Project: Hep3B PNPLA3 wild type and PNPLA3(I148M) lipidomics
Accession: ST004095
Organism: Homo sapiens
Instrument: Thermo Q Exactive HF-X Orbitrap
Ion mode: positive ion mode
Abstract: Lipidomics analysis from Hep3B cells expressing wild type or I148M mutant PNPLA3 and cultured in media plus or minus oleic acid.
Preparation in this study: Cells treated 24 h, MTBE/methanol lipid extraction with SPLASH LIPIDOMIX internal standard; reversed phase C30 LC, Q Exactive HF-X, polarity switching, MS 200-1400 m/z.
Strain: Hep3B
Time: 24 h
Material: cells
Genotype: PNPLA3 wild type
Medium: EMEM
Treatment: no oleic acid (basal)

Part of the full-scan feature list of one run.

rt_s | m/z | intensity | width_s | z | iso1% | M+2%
677 | 1602.075 | 2.8e6 | 7 | 1 | 103 | 76
677 | 1568.158 | 1.9e6 | 19 | - | - | -
678 | 1620.115 | 3.7e6 | 5 | - | - | -
678 | 1535.080 | 2.5e6 | 9 | - | - | -
679 | 759.636 | 2.6e6 | 11 | - | - | -
679 | 1723.101 | 1.7e6 | 3 | - | - | -
679 | 758.743 | 1.4e6 | 6 | - | - | -
679 | 1670.133 | 1.2e6 | 6 | - | - | -
680 | 762.581 | 4.6e6 | 16 | - | - | -
680 | 758.465 | 3.1e6 | 20 | - | - | -
680 | 1774.124 | 2.0e6 | 3 | - | - | -
680 | 772.778 | 1.9e6 | 6 | - | - | -
680 | 1649.084 | 1.8e6 | 5 | 1 | 101 | -
680 | 760.374 | 1.6e6 | 10 | - | - | -
680 | 302.789 | 1.3e6 | 23 | - | - | -
681 | 1791.149 | 6.9e6 | 5 | 1 | 96 | 59
681 | 909.546 | 4.3e6 | 7 | 1 | 50 | -
681 | 1527.110 | 3.7e6 | 10 | - | - | -
681 | 1619.110 | 2.3e6 | 7 | - | - | -
681 | 1621.120 | 1.9e6 | 6 | - | - | -
681 | 782.525 | 1.5e6 | 10 | - | - | -
681 | 759.954 | 1.1e6 | 15 | - | - | -
681 | 758.634 | 6.6e6 | 16 | - | - | -
681 | 788.518 | 3.2e6 | 10 | - | - | -
681 | 341.305 | 2.4e6 | 6 | - | - | -
681 | 758.418 | 2.0e6 | 13 | - | - | -
682 | 758.696 | 2.4e6 | 15 | - | - | -
682 | 1528.056 | 1.8e6 | 10 | - | - | -
682 | 783.615 | 1.4e6 | 17 | - | - | -
683 | 1551.119 | 4.0e6 | 9 | 1 | 45 | -
683 | 1507.089 | 2.9e6 | 6 | 1 | 105 | -
683 | 1515.062 | 2.2e6 | 6 | - | - | -
683 | 302.793 | 1.2e6 | 10 | - | - | -
684 | 750.534 | 2.8e6 | 21 | 1 | 37 | -
684 | 850.560 | 2.0e6 | 17 | 1 | 64 | -
684 | 1671.139 | 1.9e6 | 9 | 1 | 83 | -
684 | 802.606 | 1.8e6 | 24 | - | - | -
684 | 1679.112 | 1.3e6 | 5 | - | - | -
684 | 800.544 | 1.2e6 | 13 | - | - | -
684 | 1559.088 | 1.1e6 | 6 | - | - | -
